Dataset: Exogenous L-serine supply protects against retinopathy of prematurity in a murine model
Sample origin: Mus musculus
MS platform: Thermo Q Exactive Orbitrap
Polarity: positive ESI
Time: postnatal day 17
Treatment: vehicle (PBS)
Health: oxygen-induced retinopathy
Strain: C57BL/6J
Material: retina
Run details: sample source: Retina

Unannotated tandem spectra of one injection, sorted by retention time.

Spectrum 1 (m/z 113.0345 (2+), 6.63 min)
strong (>30%): 70.0293 96.0084 113.0347
medium (5-30%): 57.5827 60.0610 60.3181 60.4481 61.4945 62.1118 62.2984 62.7059 65.2349 65.5253 69.8811 78.3402 78.3448 84.5405 95.0243
weak (<5%): 51.7261 55.9382 60.1908 61.8937 63.5320 64.3744 64.8035 67.7677 76.6660 80.9175 81.9256 88.4398 88.4450 94.8549 106.9685 115.4514 115.5127

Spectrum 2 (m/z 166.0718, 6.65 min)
strong (>30%): 166.0722
medium (5-30%): 60.9685 62.9797 69.8786 132.9357 133.9700
weak (<5%): 61.0567

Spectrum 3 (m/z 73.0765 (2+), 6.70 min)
strong (>30%): 56.0502 59.3029 60.0156 60.3191 60.7058 60.7094 62.1114 67.1603 78.3132 78.3405 84.5415 88.4417 88.5146

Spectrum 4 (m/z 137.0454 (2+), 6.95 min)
strong (>30%): 137.0457
medium (5-30%): 55.0297 94.0404 110.0352 119.0353
weak (<5%): 56.7510 57.5852 60.7072 61.9912 62.1119 63.6718 64.5173 67.0298 69.8815 78.3119 78.3450 82.0404 82.2307 83.0246 84.5391 86.1602 88.4449 92.0247 112.0509 123.5004 128.0451 133.9761 134.2438

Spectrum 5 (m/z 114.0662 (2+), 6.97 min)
strong (>30%): 114.0665
medium (5-30%): 62.1122 62.5691 84.5431 86.0717 90.9682 104.0819
weak (<5%): 61.9632 62.6969 69.8792 72.0446 86.8212 87.2681 88.4399 88.4453 92.8867 93.4001 109.6396 109.7264 116.2195 133.9720

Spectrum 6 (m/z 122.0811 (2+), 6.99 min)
strong (>30%): 54.6217 56.0503 57.0344 58.5918 58.9266 60.1254 61.9917 62.1131 62.2985 62.7053 63.5333 63.9508 69.8555 75.2335 78.3415 78.3770 84.3778 84.5430 88.4394 100.5810 102.4436 104.0710 115.5729 122.0808 133.9692

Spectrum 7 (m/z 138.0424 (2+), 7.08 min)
strong (>30%): 55.0299 83.0440 95.0433 110.0353 111.0391 120.0392
medium (5-30%): 54.9803 56.0268 56.0332 58.0660 60.4481 60.5769 61.3612 61.8949 62.1120 62.2988 63.8107 64.8032 67.0299 78.3436 78.3740 80.9155 82.0407 82.9762 83.0383 84.5420 88.4433 88.7444 95.0375 100.6292 111.0312 113.0538 115.5182 133.9748

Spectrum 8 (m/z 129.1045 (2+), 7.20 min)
strong (>30%): 111.0814 129.1047
medium (5-30%): 57.0529 59.0531 60.8372 60.9677 61.2289 61.2321 62.1146 62.5685 63.5322 69.8539 69.8802 78.3134 78.3443 84.5419 88.4454 98.0782 100.0942 100.6265 101.0694 133.9751
weak (<5%): 60.0611 67.3101 84.8522 85.4682

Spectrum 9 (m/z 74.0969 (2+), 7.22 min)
strong (>30%): 74.0970
medium (5-30%): 52.5381 56.0500 60.4471 61.6264 61.7613 62.2970 63.5319 69.0127 69.8803 78.3145 78.3438 84.5453 88.4010 88.4437 90.4924
weak (<5%): 59.8088

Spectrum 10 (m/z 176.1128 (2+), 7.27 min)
strong (>30%): 129.1046
medium (5-30%): 111.0812 176.1130
weak (<5%): 63.3931 98.0779 100.0936 100.6285 133.9768 140.0788

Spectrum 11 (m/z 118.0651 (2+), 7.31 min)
strong (>30%): 53.0393 55.9950 56.7523 60.7084 61.6290 62.1133 77.5199 78.3425 84.5447 88.4430 95.0496 100.4745 100.6305 118.0654 128.2855 133.9697

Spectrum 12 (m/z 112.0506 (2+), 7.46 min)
strong (>30%): 112.0508
medium (5-30%): 69.0453 94.0403 95.0244
weak (<5%): 60.3186 60.4469 61.0985 61.4958 62.2968 63.8106 65.9640 67.0298 68.0139 78.3442 81.1164 84.5442 88.4435 93.3936 100.6291 101.5936 115.5188 128.9555
